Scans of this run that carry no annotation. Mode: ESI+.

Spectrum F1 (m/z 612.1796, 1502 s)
[mz:149.0449; I:11 / mz:221.0844; I:24 / mz:223.0808; I:10 / mz:281.0512; I:13 / mz:299.0614; I:8 / mz:355.0701; I:64 / mz:356.0706; I:39 / mz:357.0677; I:100 / mz:402.9820; I:13 / mz:417.0347; I:14]

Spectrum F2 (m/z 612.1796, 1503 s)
[mz:221.0658; I:4 / mz:281.0794; I:3 / mz:282.0528; I:3 / mz:283.0204; I:2 / mz:355.1450; I:56 / mz:356.0851; I:36 / mz:357.0482; I:100 / mz:373.1263; I:5 / mz:579.1812; I:9 / mz:594.9671; I:8]

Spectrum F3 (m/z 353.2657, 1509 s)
[mz:109.0542; I:19 / mz:123.0681; I:19 / mz:137.1025; I:21 / mz:151.0934; I:57 / mz:165.1890; I:29 / mz:193.1476; I:24 / mz:293.3027; I:19 / mz:317.3028; I:47 / mz:335.3028; I:100 / mz:336.2746; I:23]

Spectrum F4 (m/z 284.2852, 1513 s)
[mz:150.1354; I:2 / mz:151.1386; I:2 / mz:165.2016; I:2 / mz:199.1949; I:2 / mz:200.2431; I:2 / mz:247.2625; I:7 / mz:248.2768; I:14 / mz:249.2490; I:47 / mz:266.3219; I:23 / mz:267.2731; I:100]

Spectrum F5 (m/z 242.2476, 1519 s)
[mz:102.1173; I:7 / mz:127.1367; I:7 / mz:158.0691; I:7 / mz:182.1128; I:14 / mz:200.0894; I:7 / mz:205.2333; I:7 / mz:206.1498; I:10 / mz:207.2453; I:36 / mz:224.2256; I:36 / mz:225.2031; I:100]

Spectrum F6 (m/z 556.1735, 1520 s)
[mz:282.1359; I:5 / mz:371.0978; I:13 / mz:372.1324; I:5 / mz:373.1414; I:8 / mz:415.4687; I:8 / mz:471.6730; I:6 / mz:513.3228; I:22 / mz:538.3893; I:100 / mz:539.5114; I:74 / mz:548.6115; I:7]

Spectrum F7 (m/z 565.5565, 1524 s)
[mz:247.1764; I:2 / mz:248.2259; I:1 / mz:249.2725; I:1 / mz:265.2265; I:2 / mz:266.2327; I:3 / mz:267.2682; I:2 / mz:282.2758; I:53 / mz:283.2574; I:100 / mz:284.2535; I:57]

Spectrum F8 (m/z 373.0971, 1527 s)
[mz:283.2834; I:1 / mz:326.3498; I:2 / mz:355.2988; I:12 / mz:357.0508; I:100]

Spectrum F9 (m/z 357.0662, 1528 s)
[mz:135.0850; I:3 / mz:247.2973; I:18 / mz:265.2546; I:100 / mz:267.1431; I:7 / mz:269.0433; I:27 / mz:283.2177; I:68 / mz:285.0159; I:6 / mz:286.9903; I:8 / mz:339.2946; I:96 / mz:341.1270; I:5]

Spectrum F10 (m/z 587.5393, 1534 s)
[mz:305.1891; I:12 / mz:425.9245; I:12 / mz:483.2484; I:14 / mz:529.6567; I:19 / mz:530.4487; I:19 / mz:531.4418; I:100 / mz:532.3945; I:28 / mz:569.5966; I:57 / mz:570.4130; I:35 / mz:571.4816; I:11]

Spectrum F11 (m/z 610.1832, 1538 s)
[mz:149.0449; I:14 / mz:221.0845; I:31 / mz:239.0951; I:9 / mz:266.9991; I:11 / mz:281.0513; I:21 / mz:285.0099; I:20 / mz:299.0619; I:14 / mz:355.0703; I:100 / mz:400.9849; I:15 / mz:415.0373; I:10]

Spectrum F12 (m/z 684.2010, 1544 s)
[mz:149.0449; I:18 / mz:221.0844; I:46 / mz:225.0430; I:22 / mz:239.0950; I:15 / mz:281.0513; I:18 / mz:341.0176; I:95 / mz:355.0700; I:95 / mz:359.0284; I:68 / mz:400.9842; I:14 / mz:429.0883; I:100]

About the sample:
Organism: Homo sapiens
MS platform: LTQ Orbitrap Velos
Preparation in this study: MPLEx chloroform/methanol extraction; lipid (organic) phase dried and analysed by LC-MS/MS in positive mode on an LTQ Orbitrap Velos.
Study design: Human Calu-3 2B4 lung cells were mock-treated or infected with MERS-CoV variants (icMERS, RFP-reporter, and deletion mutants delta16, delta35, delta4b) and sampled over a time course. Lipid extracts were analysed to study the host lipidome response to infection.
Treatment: mock infection
Time: 3 hours
Material: Calu-3 2B4 cells
Method: lipidomics, positive mode
Dataset: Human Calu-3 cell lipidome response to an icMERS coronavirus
